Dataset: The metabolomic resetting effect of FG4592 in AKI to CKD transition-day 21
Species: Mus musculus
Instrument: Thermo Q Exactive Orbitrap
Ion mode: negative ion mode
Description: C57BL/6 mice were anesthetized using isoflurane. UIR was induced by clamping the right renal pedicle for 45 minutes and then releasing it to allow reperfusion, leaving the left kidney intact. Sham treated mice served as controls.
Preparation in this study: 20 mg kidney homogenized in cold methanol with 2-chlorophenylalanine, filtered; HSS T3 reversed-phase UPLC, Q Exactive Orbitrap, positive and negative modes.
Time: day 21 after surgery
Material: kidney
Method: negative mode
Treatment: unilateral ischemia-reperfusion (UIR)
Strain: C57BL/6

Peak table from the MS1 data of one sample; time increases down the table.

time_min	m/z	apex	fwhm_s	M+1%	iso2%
9.93	117.018	2.7e5	5	-	-
9.93	512.269	2.5e4	3	-	-
9.94	125.899	4.1e4	8	-	-
9.94	345.229	3.1e4	8	-	-
9.94	392.230	2.5e4	7	-	-
9.95	212.057	4.9e4	15	-	-
9.95	267.161	3.3e4	27	-	-
9.95	99.044	2.5e4	46	-	-
9.95	175.050	2.4e4	9	-	-
9.95	257.176	4.4e4	18	-	-
9.95	294.983	3.8e4	5	-	-
9.95	249.023	3.7e4	3	-	-
9.95	265.145	3.0e4	32	-	-
9.96	301.202	2.5e4	7	-	-
9.96	198.076	2.5e4	42	-	-
9.97	329.234	2.8e5	8	18	-
9.97	213.088	2.5e4	27	-	-
9.97	134.046	5.4e5	4	-	-
9.97	173.956	4.1e4	24	-	-
9.97	273.078	3.2e4	3	-	-
9.97	477.187	3.2e4	6	-	-
9.97	144.029	2.4e4	6	-	-
9.98	161.081	3.5e4	20	-	-
9.98	343.213	2.3e4	14	-	-
9.99	125.034	2.5e5	58	-	-
10.00	275.187	8.4e4	9	-	-
10.01	319.177	9.1e4	4	-	-
10.01	266.140	5.0e4	4	-	-
10.01	347.011	4.3e4	27	-	-
10.02	117.018	2.7e5	6	-	-
10.02	189.076	3.8e4	16	-	-
10.03	428.129	1.2e5	3	-	-
10.03	148.006	5.4e4	7	-	-
10.03	273.171	4.5e4	6	-	-
10.03	303.145	3.6e4	6	-	-
10.03	353.234	4.1e5	9	24	-
10.03	389.211	5.4e4	8	-	-
10.03	382.988	3.2e4	12	-	-
10.03	480.207	2.8e4	9	-	-
10.03	155.070	2.7e4	6	-	-
